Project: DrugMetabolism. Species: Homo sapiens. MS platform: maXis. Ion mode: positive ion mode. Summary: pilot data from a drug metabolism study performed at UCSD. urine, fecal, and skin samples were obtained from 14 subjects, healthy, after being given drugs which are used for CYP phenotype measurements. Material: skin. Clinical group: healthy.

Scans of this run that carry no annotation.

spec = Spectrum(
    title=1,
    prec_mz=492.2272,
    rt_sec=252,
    mz=np.array([105.0294,149.0558,160.9897,273.0769,285.0674,334.0966,335.0986,335.1737,336.0997,371.0839,389.0866,475.1082,476.1046,489.2836,490.2805,490.3190]),
    height=np.array([1,7,1,2,2,100,14,1,3,2,2,4,2,1,1,1])
)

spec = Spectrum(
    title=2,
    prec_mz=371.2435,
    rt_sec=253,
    mz=np.array([95.0791,97.0986,110.1032,125.0929,127.1074,132.0964,149.0555,153.0704,155.1159,160.1234,171.1031,189.1111,190.1175,198.0209,227.1279,232.0773,251.1598,253.1636,268.2620,271.1021,285.0769,287.1242,309.2085,319.0323,320.1103,350.7710,351.2493,355.2370,358.0083,360.0043,360.0633,361.2415,362.1923,369.2334,369.2906,371.2422]),
    height=np.array([2,3,2,6,16,2,6,2,2,2,8,15,4,2,7,2,2,2,4,3,2,3,2,2,4,2,2,2,2,2,2,3,2,3,5,100])
)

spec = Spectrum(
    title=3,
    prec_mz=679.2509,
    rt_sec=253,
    mz=np.array([227.1257,249.0585,263.2410,288.2870,323.6808,326.2050,332.2239,334.1010,337.1032,338.1090,338.1519,339.1093,339.2430,361.0602,363.1125,365.1359,365.1907,365.2282,366.1391,367.1425,367.2130,367.2527,393.1869,413.1090,414.7382,422.2013,453.2413,470.3132,490.2202,506.2928,599.2642,640.2794,675.4297,676.3801,677.3511,677.4351]),
    height=np.array([3,1,3,1,1,1,2,2,46,15,3,2,1,2,2,100,3,6,22,2,2,2,1,2,1,1,1,1,1,1,1,1,1,2,5,8])
)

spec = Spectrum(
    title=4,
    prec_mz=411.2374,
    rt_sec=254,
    mz=np.array([89.0536,99.0411,99.0782,123.0396,145.1023,149.1290,158.0073,163.0724,169.1108,171.1142,174.1015,183.1270,209.1161,215.0249,219.1306,227.1407,241.1384,256.9978,275.1992,279.1649,290.1822,311.1629,335.1508,336.1508,337.2129,353.1645,353.2131,361.2757,379.2537,381.1230,382.1832,409.1673,409.2250,409.2674,409.3097,411.2364]),
    height=np.array([3,7,4,4,3,4,3,5,3,4,4,3,3,5,3,3,3,3,3,5,5,4,3,5,4,5,3,3,4,4,4,6,7,7,6,100])
)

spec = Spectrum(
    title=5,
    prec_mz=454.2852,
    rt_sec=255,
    mz=np.array([95.0410,111.0779,123.1153,133.0845,143.0772,154.0787,155.0887,165.0467,177.1061,197.1463,219.2060,231.1068,241.2240,254.2639,264.1736,293.1319,297.6768,298.1167,309.9255,313.6720,325.2818,327.2328,329.1790,335.2312,347.2276,376.2554,377.1655,391.2425,395.2039,399.2784,410.2292,412.2764,417.3033,428.1279,451.7796,454.2873]),
    height=np.array([3,4,3,9,5,3,5,3,3,3,3,3,3,4,8,4,3,3,3,4,3,3,3,4,4,5,3,5,3,5,3,3,3,3,6,100])
)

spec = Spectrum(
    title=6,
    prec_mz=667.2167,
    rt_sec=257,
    mz=np.array([139.0000,168.1009,177.1097,181.0836,233.0767,302.8525,329.2462,335.2150,337.1050,337.2341,338.0793,338.1104,339.1094,349.2241,350.2032,351.1715,351.2168,352.1697,352.2056,353.0934,354.0798,354.2012,367.2009,371.2130,373.2354,395.1559,458.2206,569.3307,633.3596,649.4313,651.3312,663.3726,664.3287,664.5432,665.3352,665.4429]),
    height=np.array([3,3,5,3,3,3,3,10,100,15,3,19,5,3,4,5,6,4,4,5,3,3,4,6,3,3,3,4,4,4,3,4,10,7,14,57])
)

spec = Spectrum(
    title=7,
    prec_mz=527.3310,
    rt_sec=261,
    mz=np.array([80.0498,89.0548,109.0445,125.0847,133.0833,143.0997,168.1043,188.1176,211.1705,217.1457,233.0826,253.1437,260.2050,265.1912,295.2213,301.1806,305.1325,313.1671,400.1839,414.2676,415.2754,471.3276,472.3299,484.3055,487.3081,493.3573,503.3085,509.2744,516.3378,516.8386,524.3248,524.8228,525.2212,525.3047,525.3451,527.3305]),
    height=np.array([2,7,2,3,9,3,2,3,4,2,2,4,2,3,4,3,2,3,2,3,2,7,2,2,2,2,2,3,3,2,11,14,3,11,7,100])
)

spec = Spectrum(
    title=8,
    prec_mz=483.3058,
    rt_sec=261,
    mz=np.array([85.0973,89.0561,90.0596,97.0906,131.0993,133.0823,137.1039,177.1102,213.1577,217.1268,221.1524,225.1491,239.1519,251.2497,253.1354,269.2018,280.2550,283.1450,283.1722,289.1888,332.2017,356.1025,379.0897,387.3726,407.2324,415.2547,427.3035,443.1913,451.2491,465.3167,477.1640,480.2939,480.7939,481.2636,481.2994,483.3041]),
    height=np.array([2,12,1,1,1,7,1,1,1,1,1,1,1,2,2,1,2,1,3,2,1,1,1,1,1,2,6,1,2,3,1,7,7,1,3,100])
)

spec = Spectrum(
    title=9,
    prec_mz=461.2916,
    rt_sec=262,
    mz=np.array([89.0555,107.0707,128.0549,133.0827,135.0819,153.0954,155.0970,168.1008,177.1108,188.1047,195.1373,223.1068,233.0795,238.9939,253.1524,261.1302,265.1689,305.1570,321.1289,331.2202,346.2379,351.2314,374.2370,405.3691,414.2288,414.9307,415.2577,423.1694,437.2305,439.0780,458.2812,458.3289,458.7837,459.2797,459.3210,461.2906]),
    height=np.array([8,2,1,4,1,1,2,1,5,1,2,1,1,1,1,1,2,1,1,2,1,1,1,1,1,1,2,1,1,1,6,1,8,7,2,100])
)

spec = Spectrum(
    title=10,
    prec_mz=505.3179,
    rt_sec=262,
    mz=np.array([79.0438,109.0948,125.0960,136.0817,141.0924,161.1270,164.1029,169.0676,175.0888,177.1088,197.1283,221.1372,235.1031,251.1539,324.7266,331.2736,333.2192,348.1070,349.4265,359.2118,405.2325,407.2259,452.0034,484.2536,484.3115,485.3283,488.3027,492.3952,495.3224,502.3090,502.3439,502.8109,503.2081,503.3003,503.3479,505.3170]),
    height=np.array([2,1,2,2,2,2,2,2,2,3,2,2,2,2,2,3,2,2,2,2,2,3,2,2,2,2,3,2,2,6,4,6,2,12,14,100])
)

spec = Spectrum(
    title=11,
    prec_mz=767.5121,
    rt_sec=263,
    mz=np.array([124.0782,197.1245,198.1252,200.2031,293.1677,306.0845,372.1834,381.2460,409.2219,417.2036,423.2703,425.2454,432.6693,447.2252,451.2244,459.2320,485.2850,501.0870,517.2932,526.2704,532.6047,578.3359,586.3112,619.3207,699.6075,705.9464,720.4353,752.4475,763.4413,763.5652,764.3943,764.4249,764.4775,765.4121,765.4653,767.5130]),
    height=np.array([1,1,1,1,1,1,1,1,1,1,1,1,1,1,1,1,1,1,1,1,1,1,1,1,1,1,1,1,1,1,2,2,1,5,3,100])
)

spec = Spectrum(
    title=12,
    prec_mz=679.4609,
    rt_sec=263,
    mz=np.array([158.0973,210.1083,247.0938,251.1260,283.0257,291.1919,321.2426,333.2023,335.2217,337.1055,338.1059,347.2177,351.1791,355.1519,365.1357,365.2290,365.2635,366.1385,367.1447,368.2039,377.2049,382.3444,415.2072,437.2433,453.2413,469.2399,500.2337,503.2642,588.2761,599.2848,676.3894,676.4427,677.3882,677.4571,677.5146,679.4606]),
    height=np.array([1,1,1,1,1,1,1,1,1,14,2,1,1,1,29,1,1,7,2,1,1,1,1,1,1,1,1,1,1,1,1,1,2,1,1,100])
)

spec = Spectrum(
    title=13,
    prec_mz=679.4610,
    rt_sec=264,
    mz=np.array([90.0842,97.0955,133.0872,161.0658,193.1253,229.8108,311.2147,335.2228,337.1045,337.7060,338.1202,339.1102,355.1564,363.2170,365.1358,365.2339,366.1380,367.1549,367.1837,393.2291,413.1231,417.2568,435.2577,436.2510,447.2124,471.1686,506.7562,597.5965,599.2636,676.2945,676.3714,676.4109,676.4426,677.3305,677.4150,679.4600]),
    height=np.array([1,1,1,1,1,1,1,2,13,1,1,1,2,1,21,2,6,1,1,1,1,1,1,1,1,1,1,1,1,1,1,1,2,2,2,100])
)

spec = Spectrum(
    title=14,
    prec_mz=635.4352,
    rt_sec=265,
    mz=np.array([123.1043,133.0838,143.0654,166.0957,177.1081,188.0997,192.0865,199.1273,225.1156,285.2020,307.1144,309.2758,317.2059,319.2219,321.1317,321.1676,323.2389,337.1031,338.1060,339.0753,347.1860,351.1239,351.2135,365.1391,366.1401,428.3572,454.3525,473.3552,582.8602,632.3818,632.4321,632.8698,633.3620,633.4046,633.8902,635.4333]),
    height=np.array([2,3,2,2,2,2,2,2,2,2,2,2,2,2,2,2,2,17,2,2,2,3,2,6,2,2,2,2,2,4,2,2,7,6,3,100])
)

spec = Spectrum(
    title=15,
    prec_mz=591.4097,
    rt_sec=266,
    mz=np.array([117.0846,124.0790,155.0946,166.0867,177.1140,189.1145,195.0978,195.1260,227.1339,233.0759,239.1872,249.1537,307.0934,309.2792,310.2814,319.1422,337.1036,393.2077,416.2949,432.3373,515.3571,529.3702,536.3066,571.2830,573.3760,582.4999,588.3536,588.4056,588.4711,588.8462,589.0388,589.0836,589.3424,589.3807,589.8544,591.4075]),
    height=np.array([2,3,2,4,5,2,2,2,3,3,2,2,4,5,2,2,4,2,2,6,2,2,2,2,3,2,3,2,2,2,2,4,9,10,2,100])
)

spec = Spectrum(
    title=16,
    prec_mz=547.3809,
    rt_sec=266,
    mz=np.array([124.0706,133.0814,153.0832,157.0808,203.1364,210.1288,219.1742,221.1387,233.0826,235.1191,243.1770,261.1081,267.2704,277.1703,295.1259,317.9969,333.1732,337.0681,337.1034,338.1117,351.2437,358.2307,363.2135,405.2581,412.7246,463.2718,463.7108,477.3161,487.3061,489.3210,501.3573,543.3080,544.3749,545.2589,545.3550,547.3798]),
    height=np.array([3,6,2,3,2,2,2,2,6,2,2,6,3,3,2,2,2,3,19,6,3,2,2,3,2,2,3,2,4,3,2,2,2,2,19,100])
)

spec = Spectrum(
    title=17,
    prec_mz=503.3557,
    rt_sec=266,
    mz=np.array([126.0665,153.0851,169.0910,173.0826,192.0699,200.0756,204.0671,221.1215,226.2019,227.1647,231.9359,232.1104,245.1882,262.1292,275.1934,291.2046,331.1355,345.2376,361.1856,366.2689,369.2233,379.2358,405.2675,411.3546,441.3179,443.6934,446.2025,451.3438,459.7765,477.1367,482.3928,485.2851,500.2761,500.3205,501.2964,503.3564]),
    height=np.array([3,3,3,4,3,3,3,3,4,3,3,3,3,3,3,4,3,3,3,3,4,3,4,3,9,3,4,4,3,3,4,3,4,4,16,100])
)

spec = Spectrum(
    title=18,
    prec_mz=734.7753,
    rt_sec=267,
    mz=np.array([87.0385,89.0545,133.0818,144.0698,177.1121,197.1086,309.2796,310.2825,326.1729,337.0989,337.2377,365.1383,415.2669,417.2293,419.2810,420.2462,437.2236,493.2961,614.3366,647.4548,669.3604,701.4061,715.4758,716.7227,719.6676,721.7811,722.1000,722.4745,731.4105,732.4207,732.7689,732.9413,733.1084,734.7735]),
    height=np.array([6,4,5,4,7,4,29,12,4,4,4,4,4,6,5,6,4,4,4,4,5,4,5,4,4,5,4,5,16,5,22,4,36,100])
)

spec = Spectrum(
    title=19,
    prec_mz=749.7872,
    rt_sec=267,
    mz=np.array([87.0387,89.0550,117.0863,124.0786,126.0958,133.0838,144.0737,265.1629,309.1994,309.2770,310.2757,325.2389,365.1951,385.2299,409.2133,437.2157,569.3040,609.3279,691.4550,702.3970,734.4047,736.1125,736.4518,736.7764,745.4451,746.4861,746.9094,747.3259,747.4488,747.5683,747.7883,748.1282,749.7830]),
    height=np.array([6,7,4,4,4,14,9,4,5,26,6,4,4,5,4,6,8,5,7,6,4,6,6,4,5,7,5,4,29,5,20,15,100])
)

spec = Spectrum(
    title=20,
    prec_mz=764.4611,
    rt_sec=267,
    mz=np.array([89.0553,95.0961,133.0829,164.0918,177.1113,221.1366,232.1329,309.2754,310.2791,451.2212,481.2504,540.3268,550.3124,569.3105,577.7291,589.3506,720.4079,736.4570,746.4239,749.4654,751.1215,760.4553,761.1486,761.4276,761.5179,761.9368,762.1257,762.3895,762.4658,762.7981,764.4573]),
    height=np.array([11,4,8,4,7,6,5,36,10,4,6,4,5,7,4,4,6,4,4,7,6,5,7,10,4,5,6,4,12,22,100])
)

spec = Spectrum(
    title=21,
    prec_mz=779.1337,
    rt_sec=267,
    mz=np.array([89.0525,107.0741,133.0810,135.0382,177.1006,183.1431,227.1042,227.1262,309.2814,431.2549,461.2766,462.2838,467.1915,467.2429,469.2162,469.2974,507.2943,609.3909,657.3716,701.3812,760.4634,760.8763,765.4787,775.4240,775.4430,775.5513,776.3187,776.4380,776.8205,777.1351,777.4716,779.1375]),
    height=np.array([5,5,8,5,6,5,7,10,36,7,6,8,6,6,5,6,5,5,5,6,5,5,9,5,7,9,6,8,11,21,32,100])
)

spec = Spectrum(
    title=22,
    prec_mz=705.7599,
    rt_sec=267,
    mz=np.array([89.0548,97.0607,99.0414,135.0981,177.1165,197.1193,210.1129,221.1348,232.1341,277.0994,289.1790,309.1855,309.2783,310.2794,331.2177,337.1051,353.3061,365.1371,366.1395,371.2230,389.2255,393.2171,581.3036,627.2316,647.4217,692.4341,692.7559,702.7982,703.3406,703.4186,703.7574,703.8899,704.0842,704.1165,705.7573]),
    height=np.array([12,4,4,4,5,4,6,6,4,4,4,4,46,5,4,9,4,14,5,5,4,5,5,4,7,4,5,4,4,21,21,5,15,15,100])
)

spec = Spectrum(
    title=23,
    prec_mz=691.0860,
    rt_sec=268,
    mz=np.array([87.0384,133.0800,184.0733,193.1239,221.1412,232.1267,245.1554,283.1711,301.0744,309.2808,310.2795,373.2210,377.2308,381.1983,393.2080,393.2639,509.3095,537.2761,569.3145,597.9355,660.3837,677.4186,687.3573,687.3979,687.4499,688.7384,688.9433,689.0771,689.4130,689.4980,691.0835]),
    height=np.array([5,7,4,5,5,8,5,4,5,33,5,6,10,4,6,6,6,5,5,4,11,4,6,9,6,6,5,18,28,5,100])
)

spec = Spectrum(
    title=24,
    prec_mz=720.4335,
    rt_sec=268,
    mz=np.array([89.0568,133.0808,177.0880,233.0812,309.2781,310.2822,311.2184,335.1865,337.0979,364.2568,365.1361,407.2521,423.7754,437.2383,569.3160,618.8362,673.3973,681.7544,683.3956,691.6386,692.0974,702.3956,703.4202,706.4219,706.7741,716.9570,717.3328,717.4664,718.0979,718.4386,718.7863,720.4319]),
    height=np.array([7,6,4,4,39,6,4,6,7,8,5,5,4,8,5,4,5,4,5,5,5,4,5,4,6,6,4,15,13,16,6,100])
)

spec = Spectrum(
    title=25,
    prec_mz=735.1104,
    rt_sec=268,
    mz=np.array([131.0540,133.0820,232.1664,261.1572,290.1516,309.2788,366.1928,391.2418,393.2773,408.2040,417.2333,421.2532,423.2639,424.2621,426.2737,448.2969,461.2879,463.2216,491.2974,493.2762,503.3021,619.3557,697.7173,698.9302,704.4107,704.9096,720.7419,731.4227,731.4683,731.5444,732.3804,732.7809,733.0827,733.1198,733.4423,735.1118]),
    height=np.array([5,18,6,5,5,47,5,6,8,6,7,6,6,6,6,5,7,7,6,6,8,6,6,7,6,5,5,8,8,6,9,13,10,24,35,100])
)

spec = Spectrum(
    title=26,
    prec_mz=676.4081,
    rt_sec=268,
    mz=np.array([89.0532,133.0806,149.0647,165.0886,166.0897,177.1116,211.1255,309.2798,310.2804,333.2101,335.2234,337.1050,337.2017,338.1076,363.2433,365.1364,366.1396,367.2474,378.2365,457.3747,641.4273,657.3597,673.3090,673.3628,673.4550,674.0662,674.3979,674.4968,674.7426,676.4058]),
    height=np.array([2,4,1,1,2,5,1,9,2,3,2,100,3,16,2,68,11,2,1,1,1,1,1,2,2,4,10,1,3,43])
)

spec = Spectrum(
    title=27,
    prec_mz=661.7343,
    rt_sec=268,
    mz=np.array([93.0719,133.0816,172.0861,175.1110,177.1095,199.0873,265.1712,265.2492,309.2785,310.2806,317.2062,337.1062,347.2234,353.2200,363.1741,365.1383,404.6581,437.2393,451.2311,489.2565,500.2738,603.4163,604.4024,624.4496,647.3903,658.3978,658.4924,659.3811,659.7429,659.9443,660.0697,661.7321]),
    height=np.array([4,8,4,4,6,8,5,4,38,16,6,6,5,4,4,13,4,4,4,5,4,5,6,6,5,4,4,24,7,5,14,100])
)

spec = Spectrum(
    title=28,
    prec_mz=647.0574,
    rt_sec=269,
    mz=np.array([89.0546,133.0823,163.0747,177.1151,307.2210,308.2304,309.2750,310.2798,319.1988,337.1048,338.1086,365.1364,387.0989,401.2498,415.2462,525.2859,604.8790,616.3358,616.8707,617.3736,622.0215,627.4140,643.4189,644.0140,644.4026,644.7187,644.8971,645.0541,645.1287,645.3217,645.3915,647.0535]),
    height=np.array([5,5,4,4,13,4,18,4,3,100,10,13,4,4,4,3,5,3,9,5,3,3,4,5,4,17,6,5,4,8,20,58])
)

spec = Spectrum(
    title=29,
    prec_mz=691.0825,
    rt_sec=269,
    mz=np.array([144.0717,153.0956,155.0958,177.1047,269.1443,309.2216,309.2786,310.2817,345.2073,349.1875,350.2285,365.1358,366.1498,379.2466,389.2716,427.0952,429.7184,511.7945,575.2973,660.3881,660.8793,661.8933,663.6522,670.9039,677.0165,677.4142,677.7528,678.0811,682.1392,687.4114,688.4510,688.7662,689.0812,689.3361,689.4125,691.0841]),
    height=np.array([12,4,8,5,4,5,24,8,5,5,6,19,5,7,6,5,4,5,5,11,6,5,4,5,5,6,5,8,5,7,5,6,18,8,13,100])
)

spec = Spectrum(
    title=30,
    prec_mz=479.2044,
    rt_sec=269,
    mz=np.array([89.0546,131.0814,137.0920,158.0886,163.0752,177.1108,177.1608,191.1767,207.0583,209.0556,211.1329,211.1565,239.1564,247.1334,249.1120,306.6658,317.2156,320.1276,323.1787,352.1396,362.2257,365.1371,385.9501,423.3643,425.2802,439.3730,446.2597,446.2888,458.3107,463.3157,476.2536,476.2781,476.3542,477.2434,477.2845,479.2054]),
    height=np.array([22,8,9,8,11,19,13,9,8,12,9,10,10,9,8,8,8,8,9,8,8,8,8,12,8,10,10,8,8,9,10,9,9,11,27,100])
)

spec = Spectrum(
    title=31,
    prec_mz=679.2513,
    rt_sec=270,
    mz=np.array([89.0552,309.2821,335.2165,337.1048,338.1081,339.1107,365.1365,366.1395,367.1401,368.1378,395.2126,617.4351,676.0697,676.4056,676.7442,677.0785,677.3887,677.4146]),
    height=np.array([2,2,3,100,20,2,62,16,4,1,1,2,6,3,4,2,3,4])
)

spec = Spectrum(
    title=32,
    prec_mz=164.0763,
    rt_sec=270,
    mz=np.array([105.0299,106.0360,164.0768]),
    height=np.array([100,10,58])
)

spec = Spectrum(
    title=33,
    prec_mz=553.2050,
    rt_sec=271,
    mz=np.array([119.0803,127.1087,142.0965,149.0568,150.0599,165.0768,177.1117,177.1287,193.0847,201.1168,221.0814,227.1969,248.1247,271.1704,294.1475,309.2753,312.1164,319.1808,325.2111,333.0922,343.2179,346.2445,351.2000,363.1798,390.1938,391.1841,493.2390,549.3508,550.0663,550.3375,550.6278,550.6697,550.9898,551.3188,551.3589,553.2020]),
    height=np.array([4,4,3,28,4,3,3,3,6,3,3,3,3,3,2,3,3,2,3,4,4,3,3,3,3,3,3,3,5,5,6,5,3,5,10,100])
)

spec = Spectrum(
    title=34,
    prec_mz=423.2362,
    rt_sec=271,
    mz=np.array([180.9739,181.0984,193.0854,199.1206,219.1018,250.2349,263.1087,265.2588,266.2533,275.1643,279.2077,284.9988,304.2404,309.2196,321.1595,322.3105,323.0961,323.3121,333.2249,337.1057,346.2771,351.1733,357.2359,362.2384,365.1337,386.1655,387.2846,389.2650,393.7144,403.2827,407.1963,410.2397,421.1603,421.3164,423.2359]),
    height=np.array([2,3,2,3,2,3,2,2,2,3,2,2,2,2,2,100,2,15,3,2,3,3,3,2,2,2,3,4,3,2,2,3,8,6,57])
)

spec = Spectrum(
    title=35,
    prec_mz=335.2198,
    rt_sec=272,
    mz=np.array([111.0767,127.0383,150.0602,186.0148,193.0866,205.0201,218.8672,219.1703,249.1475,250.0965,277.1296,311.3464,332.9753,333.1523,333.2072,335.2184]),
    height=np.array([4,3,2,2,2,2,2,2,2,2,2,2,2,4,6,100])
)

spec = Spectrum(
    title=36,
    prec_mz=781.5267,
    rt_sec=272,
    mz=np.array([133.0807,177.1157,227.0872,228.1306,277.1983,297.2388,309.3449,333.2241,337.1030,337.2056,346.8840,365.1266,391.2346,399.1750,405.1775,409.1305,411.1829,439.2397,442.2609,479.2947,481.2773,483.1934,485.3328,557.3585,599.6595,668.7107,725.4427,777.4202,777.5274,778.3888,778.4487,778.9707,779.4539,779.5161,779.9515,781.5302]),
    height=np.array([3,3,2,3,3,2,2,3,3,2,2,2,2,5,2,2,3,2,2,2,3,2,3,2,2,4,3,2,3,3,9,2,14,10,4,100])
)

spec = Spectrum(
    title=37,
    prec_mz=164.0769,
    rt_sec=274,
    mz=np.array([91.0489,105.0295,106.0316,164.0771]),
    height=np.array([1,100,8,40])
)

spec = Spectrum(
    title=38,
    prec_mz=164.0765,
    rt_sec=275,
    mz=np.array([105.0290,106.0332,164.0771]),
    height=np.array([100,10,28])
)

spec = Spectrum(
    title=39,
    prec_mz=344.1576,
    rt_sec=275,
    mz=np.array([105.0293,163.0730,164.0763]),
    height=np.array([14,100,10])
)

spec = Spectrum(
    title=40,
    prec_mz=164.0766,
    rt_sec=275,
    mz=np.array([105.0291,106.0336,164.0767]),
    height=np.array([100,14,37])
)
